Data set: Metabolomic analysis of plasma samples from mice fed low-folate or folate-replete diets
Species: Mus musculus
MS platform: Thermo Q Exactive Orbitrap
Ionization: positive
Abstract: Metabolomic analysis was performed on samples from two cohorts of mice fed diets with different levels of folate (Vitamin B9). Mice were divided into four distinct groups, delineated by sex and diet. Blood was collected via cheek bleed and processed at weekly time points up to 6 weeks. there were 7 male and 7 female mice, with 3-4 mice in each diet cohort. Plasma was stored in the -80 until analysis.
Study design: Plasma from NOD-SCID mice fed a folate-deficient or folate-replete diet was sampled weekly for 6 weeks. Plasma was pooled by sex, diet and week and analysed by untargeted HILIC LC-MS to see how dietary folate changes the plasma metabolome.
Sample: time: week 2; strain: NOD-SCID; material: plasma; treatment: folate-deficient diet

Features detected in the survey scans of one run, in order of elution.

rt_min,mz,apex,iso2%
1.91,520.025,5.1e5,-
1.91,211.112,3.7e5,-
1.91,133.101,2.7e5,-
1.93,372.310,8.2e5,-
1.93,398.326,7.4e5,-
1.93,395.105,5.6e5,-
1.93,197.154,4.4e5,-
1.93,223.169,4.2e5,-
1.93,193.159,3.8e5,-
1.93,317.247,3.5e5,-
1.93,149.082,2.6e5,-
1.95,255.159,9.8e5,-
1.95,163.133,8.6e5,-
1.95,496.291,7.6e5,-
1.95,496.045,6.8e5,-
1.95,993.678,3.6e5,-
1.95,175.133,2.6e5,-
1.97,254.211,9.3e5,-
1.97,272.222,7.0e5,-
1.97,124.083,6.3e5,-
1.97,564.358,5.2e5,-
1.97,149.060,4.1e5,-
1.97,221.154,3.6e5,-
1.97,267.159,3.4e5,-
1.97,464.282,3.4e5,-
1.97,111.092,3.1e5,-
1.97,522.041,3.1e5,-
1.97,109.101,3.0e5,-
1.99,496.388,8.4e5,-
1.99,540.366,7.1e5,-
1.99,259.190,5.4e5,-
1.99,240.196,4.9e5,-
1.99,153.127,4.5e5,-
1.99,371.326,4.0e5,-
1.99,211.133,3.8e5,-
1.99,186.078,3.1e5,-
2.01,279.134,4.5e5,-
2.01,233.102,4.0e5,-
2.01,796.617,3.2e5,-
2.01,277.201,2.4e5,-
2.01,249.185,2.2e5,-
2.03,166.144,7.7e5,-
2.03,183.102,7.3e5,-
2.03,265.180,5.0e5,-
2.03,237.170,4.2e5,-
2.03,165.091,2.9e5,-
2.03,139.098,2.2e5,-
2.05,347.223,6.9e5,-
2.05,163.148,6.3e5,-
2.05,240.232,4.8e5,-
2.05,344.279,4.5e5,-
2.05,124.112,3.7e5,-
2.05,140.011,2.2e5,-
2.07,323.206,8.8e5,-
2.07,478.330,7.6e5,-
2.07,181.178,5.1e5,-
2.07,110.071,5.0e5,-
2.07,227.164,4.7e5,-
2.07,371.227,4.5e5,-
2.07,340.233,3.3e5,-
2.07,328.248,2.9e5,-
2.07,87.044,1.8e5,-
2.09,181.159,7.7e5,-
2.09,811.666,5.1e5,-
2.09,504.339,3.7e5,-
2.09,209.154,3.3e5,-
2.09,138.128,3.0e5,-
2.09,82.065,2.6e5,-
2.09,567.325,2.4e5,-
2.11,173.133,3.8e5,-
2.11,92.732,3.7e5,-
2.11,139.112,2.0e5,-
2.13,91.075,9.9e5,-
2.13,157.084,9.8e5,-
2.13,292.212,5.8e5,-
2.13,86.060,5.6e5,-
2.13,125.082,5.4e5,-
2.13,342.264,4.1e5,-
2.13,212.090,3.0e5,-
2.13,179.093,2.9e5,-
2.13,498.289,2.8e5,-
2.13,163.098,2.8e5,-
2.13,795.608,2.4e5,-
2.14,533.325,1.0e6,-
2.14,277.181,8.7e5,-
2.14,591.320,3.9e5,-
2.14,638.571,3.4e5,-
2.14,89.729,2.8e5,-
2.14,89.057,2.8e5,-
2.14,536.335,2.7e5,-
2.14,815.693,2.2e5,-
2.16,314.232,9.9e5,-
2.16,158.118,7.1e5,-
2.16,480.278,6.7e5,-
2.16,214.144,6.6e5,-
2.16,290.232,5.6e5,-
2.16,516.300,5.4e5,-
2.16,593.333,4.9e5,-
2.16,118.065,4.5e5,-
2.16,316.248,4.2e5,-
2.16,135.081,4.0e5,-
2.16,87.063,3.6e5,-
2.18,107.070,8.0e5,-
2.18,202.107,6.9e5,-
2.18,106.086,6.7e5,-
2.18,131.070,5.0e5,-
2.18,462.197,4.9e5,-
2.18,426.321,4.9e5,-
2.18,209.117,4.1e5,-
2.18,123.117,3.6e5,-
2.18,197.128,3.3e5,-
2.18,229.101,3.2e5,-
2.18,251.164,3.1e5,-
2.20,177.112,9.8e5,-
2.20,288.217,7.3e5,-
2.20,286.201,6.7e5,-
2.20,168.066,6.2e5,-
2.20,274.183,6.2e5,-
2.20,358.258,5.2e5,-
2.20,287.233,4.5e5,-
2.20,155.107,4.2e5,-
2.20,135.144,3.8e5,-
2.20,911.477,3.7e5,-
2.20,382.271,3.7e5,-
2.20,240.159,3.4e5,-
2.20,574.316,3.3e5,-
2.20,85.065,2.9e5,-
2.20,768.551,2.9e5,-
2.20,199.108,2.7e5,-
2.20,153.127,2.2e5,-
2.20,213.113,2.1e5,-
2.22,84.508,8.5e5,-
2.22,189.113,6.5e5,-
2.22,158.081,6.0e5,-
2.22,91.971,2.6e5,-
2.22,506.358,2.6e5,-
2.22,702.561,2.3e5,-
2.22,208.191,1.9e5,-
2.22,231.170,1.8e5,-
2.24,162.091,3.6e5,-
2.24,92.844,1.7e5,-
2.26,310.222,5.9e5,-
2.26,212.149,4.9e5,-
2.26,248.170,3.7e5,-
2.26,231.124,2.6e5,-
2.26,237.196,2.3e5,-
2.26,220.107,2.3e5,-
2.26,534.296,2.2e5,-
2.26,764.520,1.9e5,-
2.26,181.097,1.8e5,-
2.26,190.098,1.7e5,-
2.26,794.566,1.4e5,-
2.26,628.537,1.3e5,-
2.28,240.084,8.8e5,-
2.28,835.744,5.7e5,-
2.28,828.550,2.6e5,-
2.28,186.113,2.3e5,-
2.28,92.732,2.2e5,-
2.28,92.045,1.9e5,-
2.28,707.426,1.6e5,-
2.28,87.623,1.4e5,-
2.30,835.409,1.0e6,-
2.30,208.097,9.0e5,-
2.30,836.076,4.1e5,-
2.30,332.331,3.9e5,-
2.30,194.085,3.5e5,-
2.30,184.060,2.5e5,-
2.30,271.238,2.3e5,-
2.30,171.138,1.9e5,-
2.30,129.066,1.3e5,-
2.30,144.066,1.2e5,-
2.30,117.070,1.2e5,-
2.30,89.953,9.1e4,-
2.32,279.134,5.6e5,-
2.32,213.123,2.3e5,-
2.32,146.060,1.8e5,-
2.32,184.133,1.7e5,-
2.32,229.155,1.1e5,-
2.34,176.128,5.6e5,-
2.34,92.045,1.4e5,-
2.34,840.399,1.2e5,-
2.36,835.073,6.7e5,-
2.36,174.113,5.7e5,-
2.36,905.592,1.6e5,-
2.36,261.189,1.6e5,-
2.36,87.287,1.5e5,-
2.36,736.574,1.2e5,-
2.38,166.086,6.2e5,-
2.38,212.084,4.0e5,-
2.38,281.222,2.0e5,-
2.38,156.102,2.0e5,-
2.38,212.178,1.4e5,-
2.38,801.618,1.3e5,-
2.38,190.086,1.2e5,-
2.38,166.053,1.1e5,-
2.38,796.523,1.1e5,-
2.40,148.087,1.4e5,-
2.40,241.087,1.2e5,-
2.40,602.348,1.2e5,-
2.40,154.044,9.4e4,-
2.42,251.150,4.6e5,-
2.42,856.580,1.6e5,-
2.42,227.175,1.5e5,-
2.42,795.607,1.2e5,-
2.42,176.038,1.2e5,-
2.42,228.123,1.1e5,-
2.44,226.107,1.8e5,-
2.44,758.639,1.7e5,-
2.44,864.575,1.5e5,-
2.44,185.081,1.4e5,-
2.44,775.601,1.4e5,-
2.44,888.569,1.3e5,-
2.44,791.623,1.3e5,-
2.44,87.623,1.2e5,-
2.44,770.566,1.1e5,-
2.46,219.174,1.0e5,-
2.46,155.070,9.6e4,-
2.46,838.559,9.1e4,-
2.48,124.043,1.6e5,-
2.48,124.076,1.6e5,-
2.48,231.170,1.3e5,-
2.48,173.117,1.2e5,-
2.48,758.623,1.2e5,-
2.48,222.053,1.1e5,-
2.49,198.053,1.4e5,-
2.49,243.134,1.3e5,-
2.49,401.247,1.0e5,-
2.49,146.118,1.0e5,-
2.51,181.026,7.6e5,-
2.51,169.097,6.5e5,-
2.51,112.076,1.6e5,-
2.51,860.545,9.0e4,-
2.53,212.176,1.5e5,-
2.55,420.319,3.4e5,-
2.55,188.093,1.3e5,-
2.55,74.068,1.2e5,-
2.57,87.175,2.8e5,-
2.57,84.620,2.5e5,-
2.57,731.604,1.6e5,-
2.57,346.310,1.2e5,-
2.57,193.159,1.2e5,-
2.57,237.148,1.1e5,-
2.57,237.123,1.0e5,-
2.57,113.090,9.4e4,-
2.59,126.074,2.3e5,-
2.59,90.177,1.8e5,-
2.59,176.071,1.6e5,-
2.59,92.732,1.5e5,-
2.59,212.082,1.3e5,-
2.59,502.293,1.2e5,-
2.59,551.391,1.1e5,-
2.59,141.077,1.1e5,-
2.59,161.092,1.0e5,-
2.59,148.097,1.0e5,-
2.59,333.334,9.7e4,-
2.59,271.166,9.5e4,-
2.59,223.169,8.8e4,-
2.59,420.332,8.3e4,-
2.61,244.191,6.2e5,-
2.61,195.084,4.9e5,-
2.61,128.107,3.0e5,-
2.61,329.005,2.6e5,-
2.61,135.107,1.9e5,-
2.61,152.071,1.9e5,-
2.61,123.080,1.3e5,-
2.61,343.295,1.2e5,-
2.61,87.623,1.2e5,-
2.61,92.844,8.6e4,-
2.61,764.595,7.3e4,-
2.63,116.016,1.6e5,-
2.63,198.185,1.1e5,-
2.63,110.060,1.0e5,-
2.63,119.086,9.1e4,-
2.63,98.984,8.9e4,-
2.65,173.137,1.3e5,-
2.65,300.201,1.1e5,-
2.65,585.269,1.1e5,-
2.65,166.123,8.3e4,-
2.67,251.037,2.6e5,-
2.67,154.098,2.2e5,-
2.67,249.185,1.2e5,-
2.67,220.119,1.1e5,-
2.67,181.108,1.1e5,-
2.67,199.108,1.0e5,-
2.69,175.098,1.7e5,-
2.69,183.113,1.3e5,-
2.69,161.082,1.3e5,-
2.69,874.783,1.0e5,-
2.71,76.039,6.1e5,-
2.71,87.092,4.8e5,-
2.71,153.114,4.4e5,-
2.71,111.092,3.9e5,-
2.71,172.072,2.2e5,-
2.71,193.108,1.9e5,-
2.71,164.093,1.7e5,-
2.71,155.093,1.6e5,-
2.71,168.113,1.4e5,-
2.71,87.055,1.3e5,-
2.71,787.663,1.3e5,-
2.71,144.102,1.1e5,-
2.71,115.075,1.1e5,-
2.71,144.979,9.3e4,-
2.73,132.102,5.9e5,-
2.73,202.169,4.2e5,-
2.73,126.091,1.0e5,-
2.73,161.096,9.7e4,-
2.73,284.295,8.6e4,-
2.75,253.191,8.6e5,-
2.75,91.054,3.4e5,-
2.75,88.039,1.9e5,-
2.77,84.508,4.1e5,-
2.77,186.076,3.4e5,-
2.77,87.063,1.5e5,-
2.77,888.571,9.8e4,-
2.77,167.101,9.2e4,-
2.79,127.039,5.4e5,-
2.79,257.149,3.2e5,-
2.79,207.142,2.0e5,-
2.79,131.070,1.7e5,-
2.79,205.108,1.4e5,-
2.79,216.124,1.3e5,-
2.79,136.076,1.0e5,-
2.79,175.090,1.0e5,-
2.79,154.044,9.3e4,-
2.79,133.101,8.3e4,-
2.81,202.106,2.9e5,-
2.81,127.087,2.0e5,-
2.81,116.034,1.2e5,-
2.81,98.060,1.1e5,-
2.81,184.097,9.9e4,-
2.81,153.077,9.1e4,-
2.81,256.264,8.9e4,-
2.81,227.139,7.6e4,-
2.83,85.065,2.9e5,-
2.83,246.187,2.0e5,-
2.83,353.207,1.4e5,-
2.83,812.671,1.2e5,-
2.83,98.984,9.8e4,-
2.83,186.113,7.3e4,-
2.85,181.097,4.7e5,-
2.85,136.100,1.4e5,-
2.85,212.015,1.2e5,-
2.85,225.069,1.2e5,-
2.85,173.117,1.1e5,-
2.85,169.086,1.0e5,-
2.85,87.623,9.6e4,-
2.85,838.559,9.2e4,-
2.85,829.553,8.0e4,-
2.87,102.091,5.8e5,-
2.87,392.287,5.6e5,-
2.87,207.124,3.5e5,-
2.87,203.178,3.3e5,-
2.87,123.117,1.6e5,-
2.87,211.108,1.3e5,-
2.87,114.055,1.1e5,-
2.87,228.134,9.1e4,-
2.89,245.095,8.4e5,-
2.89,116.071,6.6e5,-
2.89,217.107,6.5e5,-
2.89,208.155,2.7e5,-
2.89,139.087,2.7e5,-
2.89,219.195,1.7e5,-
2.89,92.732,1.2e5,-
2.89,140.071,9.4e4,-
2.89,797.586,9.1e4,-
2.89,787.663,8.7e4,-
2.89,401.247,8.6e4,-
2.89,300.180,8.3e4,-
2.91,85.076,1.0e6,-
2.91,202.172,8.0e5,-
2.91,175.087,4.7e5,-
2.91,173.081,2.5e5,-
2.91,202.196,1.6e5,-
2.91,81.045,1.6e5,-
2.91,114.066,1.2e5,-
2.91,227.072,1.1e5,-
2.91,371.315,1.0e5,-
2.91,102.066,1.0e5,-
2.91,244.119,8.6e4,-
2.93,251.102,6.3e5,-
2.93,206.175,3.3e5,-
2.93,181.061,1.9e5,-
2.93,155.082,1.8e5,-
2.93,202.108,1.8e5,-
2.93,148.087,1.7e5,-
2.93,190.098,1.4e5,-
2.93,403.215,1.2e5,-
2.93,115.075,1.1e5,-
2.95,103.087,7.7e5,-
2.95,153.114,3.8e5,-
2.95,111.092,3.6e5,-
2.95,90.066,2.4e5,-
2.95,128.118,2.2e5,-
2.95,109.076,1.9e5,-
2.95,225.110,1.7e5,-
2.95,89.071,1.7e5,-
2.95,99.092,1.5e5,-
2.95,174.058,8.5e4,-
2.97,127.050,4.4e5,-
2.97,180.066,3.7e5,-
